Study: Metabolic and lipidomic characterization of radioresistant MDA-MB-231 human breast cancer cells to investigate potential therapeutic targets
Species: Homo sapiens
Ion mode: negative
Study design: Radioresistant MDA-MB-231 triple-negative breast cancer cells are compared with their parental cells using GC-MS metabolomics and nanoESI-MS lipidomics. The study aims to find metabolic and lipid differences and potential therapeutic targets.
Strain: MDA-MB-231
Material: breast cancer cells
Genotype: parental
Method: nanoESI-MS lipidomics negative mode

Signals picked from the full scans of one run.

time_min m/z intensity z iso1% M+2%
1.65 535.1 1.2e4 - - -
1.65 786.4 1.0e4 - - -
1.65 539.0 6.3e3 - - -
1.66 587.1 8.5e3 - - -
1.66 535.9 7.4e3 - - -
1.67 785.8 1.0e4 - - -
1.67 585.1 1.4e4 - - -
1.67 536.5 8.1e3 - - -
1.67 610.7 6.6e3 - - -
1.67 787.4 7.1e3 - - -
1.68 564.7 1.2e4 - - -
1.68 885.6 9.8e3 - - -
1.68 747.6 6.6e3 - - -
1.68 759.6 6.3e3 - - -
1.68 535.1 1.2e4 - - -
1.69 558.9 7.8e3 - - -
1.69 760.8 7.2e3 - - -
1.69 509.1 6.6e3 - - -
1.69 534.8 9.4e3 - - -
1.69 563.1 2.0e4 - - -
1.70 887.7 6.4e3 - - -
1.70 560.5 6.5e3 - - -
1.70 564.0 1.3e4 - - -
1.70 788.6 8.4e3 - - -
1.70 582.8 6.4e3 - - -
1.70 608.3 6.4e3 - - -
1.71 586.0 8.1e3 - - -
1.71 563.2 1.8e4 - - -
1.71 560.8 9.3e3 - - -
1.71 611.0 7.7e3 - - -
1.71 786.2 1.1e4 - - -
1.71 586.8 7.3e3 - - -
1.72 747.6 7.0e3 - - -
1.72 609.0 6.5e3 - - -
1.72 785.5 8.5e3 - - -
1.72 787.0 7.5e3 - - -
1.72 789.4 6.7e3 - - -
1.72 564.5 1.3e4 - - -
1.73 887.6 8.7e3 - - -
1.73 537.3 1.4e4 - - -
1.73 785.8 1.1e4 - - -
1.73 565.3 1.0e4 - - -
1.73 885.6 9.3e3 1 62 -
1.73 585.6 7.8e3 - - -
1.73 539.1 6.6e3 - - -
1.73 760.4 9.1e3 - - -
1.74 586.9 9.6e3 1 53 -
1.74 787.1 7.1e3 - - -
1.74 564.7 8.1e3 - - -
1.75 594.2 9.5e3 - - -
1.75 559.0 7.7e3 - - -
1.75 760.7 7.1e3 1 73 -
1.75 566.1 9.1e3 - - -
1.75 586.7 7.7e3 - - -
1.75 887.6 7.2e3 - - -
1.75 586.0 7.2e3 - - -
1.75 747.6 6.4e3 1 65 -
1.76 563.0 1.9e4 - - -
1.76 562.3 9.2e3 - - -
1.76 584.3 7.0e3 - - -
1.76 785.3 7.1e3 - - -
1.77 786.0 1.2e4 - - -
1.77 582.9 6.6e3 - - -
1.78 565.1 1.2e4 - - -
1.78 788.3 1.0e4 - - -
1.78 534.5 6.6e3 - - -
1.78 608.6 6.4e3 - - -
1.78 562.4 1.0e4 - - -
1.78 586.3 7.3e3 - - -
1.78 584.7 1.4e4 - - -
1.79 535.1 1.2e4 - - -
1.79 786.5 1.1e4 - - -
1.79 594.2 9.8e3 1 51 -
1.79 747.5 6.9e3 - - -
1.80 562.4 1.2e4 - - -
1.80 536.5 7.2e3 - - -
1.80 559.1 7.0e3 - - -
1.80 887.6 6.6e3 1 62 -
1.80 885.7 8.6e3 - - -
1.80 536.2 7.8e3 - - -
1.80 785.6 9.7e3 - - -
1.81 534.9 1.1e4 - - -
1.81 560.9 7.9e3 - - -
1.81 584.9 1.4e4 - - -
1.81 611.0 7.3e3 - - -
1.81 558.7 6.4e3 - - -
1.82 786.3 1.1e4 - - -
1.82 863.7 6.7e3 - - -
1.82 585.2 1.3e4 - - -
1.82 564.2 1.3e4 - - -
1.82 747.6 6.8e3 - - -
1.82 583.4 6.4e3 - - -
1.82 561.2 8.2e3 - - -
1.83 584.6 1.2e4 - - -
1.83 609.0 7.9e3 - - -
1.83 863.7 6.5e3 - - -
1.83 538.1 6.4e3 - - -
1.83 887.6 7.1e3 - - -
1.83 787.5 7.3e3 - - -
1.83 611.3 6.9e3 - - -
1.84 786.1 1.2e4 - - -
1.84 586.9 8.6e3 1 53 -
1.84 760.0 7.7e3 - - -
1.84 564.7 9.5e3 - - -
1.84 561.7 7.6e3 - - -
1.84 593.8 7.5e3 - - -
1.84 594.2 9.8e3 - - -
1.85 885.6 8.9e3 - - -
1.85 562.3 9.4e3 - - -
1.86 785.6 9.3e3 - - -
1.86 535.6 8.2e3 - - -
1.87 760.5 8.1e3 - - -
1.87 760.4 7.9e3 - - -
1.87 785.8 1.0e4 - - -
1.87 608.8 6.5e3 - - -
1.87 565.0 1.2e4 - - -
1.88 537.0 1.6e4 - - -
1.88 566.3 7.6e3 1 55 -
1.89 594.2 9.7e3 1 49 -
1.89 887.6 8.2e3 - - -
1.89 509.1 6.8e3 - - -
1.89 761.2 6.8e3 - - -
1.89 559.2 6.3e3 - - -
1.89 536.1 8.5e3 - - -
1.90 788.0 9.4e3 - - -
1.90 563.2 1.8e4 - - -
1.90 536.2 9.4e3 - - -
1.90 566.1 8.7e3 - - -
1.90 561.1 8.5e3 - - -
1.90 562.1 7.9e3 - - -
1.91 562.3 8.5e3 - - -
1.91 565.2 1.3e4 - - -
1.91 586.1 7.8e3 - - -
1.91 559.1 7.5e3 1 59 -
1.91 560.6 6.3e3 - - -
1.91 585.5 1.1e4 - - -
1.91 760.3 9.5e3 - - -
1.91 609.2 6.8e3 - - -
1.92 537.2 1.4e4 - - -
1.92 594.2 9.7e3 1 61 -
1.92 586.6 7.2e3 - - -
1.92 786.6 1.1e4 - - -
1.92 564.5 8.8e3 - - -
1.92 561.5 6.4e3 - - -
1.94 788.1 8.0e3 - - -
1.94 582.9 6.9e3 - - -
1.94 585.1 1.3e4 - - -
1.94 564.5 1.0e4 - - -
1.94 584.4 1.1e4 - - -
1.96 564.9 1.0e4 - - -
1.96 787.7 6.6e3 - - -
1.96 587.2 8.4e3 - - -
1.96 534.5 7.1e3 - - -
1.97 562.6 1.2e4 - - -
1.97 594.2 9.3e3 - - -
1.97 760.6 8.1e3 - - -
1.97 584.2 7.1e3 - - -
1.98 535.2 1.1e4 - - -
1.98 561.5 6.8e3 - - -
1.98 786.7 9.8e3 - - -
